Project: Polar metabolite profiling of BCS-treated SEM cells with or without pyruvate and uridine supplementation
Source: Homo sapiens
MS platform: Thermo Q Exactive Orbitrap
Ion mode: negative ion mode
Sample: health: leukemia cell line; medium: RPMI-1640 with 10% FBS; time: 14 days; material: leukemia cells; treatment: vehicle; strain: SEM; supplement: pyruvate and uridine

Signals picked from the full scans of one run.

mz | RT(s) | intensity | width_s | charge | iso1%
423.022 | 665 | 4.6e7 | 14 | 1 | 14
505.988 | 669 | 1.1e7 | 12 | 1 | 11
565.049 | 669 | 6.0e6 | 10 | 1 | 18
527.957 | 669 | 2.9e6 | 13 | 1 | 25
263.475 | 669 | 1.8e6 | 12 | 2 | 23
94.980 | 672 | 3.2e6 | 35 | - | -
391.033 | 674 | 2.8e6 | 3 | 1 | 14
91.022 | 682 | 2.4e6 | 11 | - | -
394.965 | 685 | 6.5e6 | 3 | 1 | 15
91.022 | 691 | 2.1e6 | 11 | - | -
88.988 | 703 | 2.5e6 | 5 | - | -
91.022 | 703 | 2.2e6 | 6 | - | -
165.040 | 706 | 7.5e6 | 15 | 1 | 6
209.030 | 708 | 3.8e6 | 14 | 1 | 6
91.022 | 709 | 2.0e6 | 14 | - | -
176.028 | 709 | 1.8e6 | 48 | - | -
88.988 | 711 | 1.7e7 | 8 | 1 | 2
220.939 | 712 | 1.5e6 | 9 | 1 | 3
94.980 | 724 | 2.7e6 | 26 | - | -
504.930 | 729 | 1.7e6 | 13 | 1 | 24
482.961 | 729 | 7.2e6 | 13 | 1 | 11
154.014 | 729 | 6.3e6 | 12 | 1 | 6
216.015 | 729 | 1.9e6 | 14 | 1 | 7
124.016 | 729 | 1.5e6 | 8 | 1 | 7
191.020 | 735 | 1.8e7 | 15 | 1 | 7
111.009 | 735 | 1.7e6 | 20 | 1 | 8
106.996 | 740 | 7.3e6 | 12 | - | -
213.981 | 740 | 7.2e6 | 17 | 1 | 8
197.914 | 741 | 1.5e6 | 12 | - | -
197.986 | 743 | 4.9e8 | 17 | 1 | 7
152.989 | 743 | 6.2e6 | 15 | 1 | 11
108.004 | 743 | 2.7e6 | 17 | 1 | 9
151.994 | 743 | 2.6e6 | 17 | 1 | 10
122.991 | 743 | 2.3e6 | 15 | - | -
153.997 | 744 | 9.5e7 | 17 | 1 | 7
123.999 | 744 | 1.3e7 | 17 | - | -
197.994 | 744 | 2.5e6 | 12 | - | -
197.978 | 746 | 2.8e6 | 15 | - | -
169.992 | 746 | 2.0e6 | 31 | - | -
481.977 | 747 | 1.5e6 | 14 | - | -
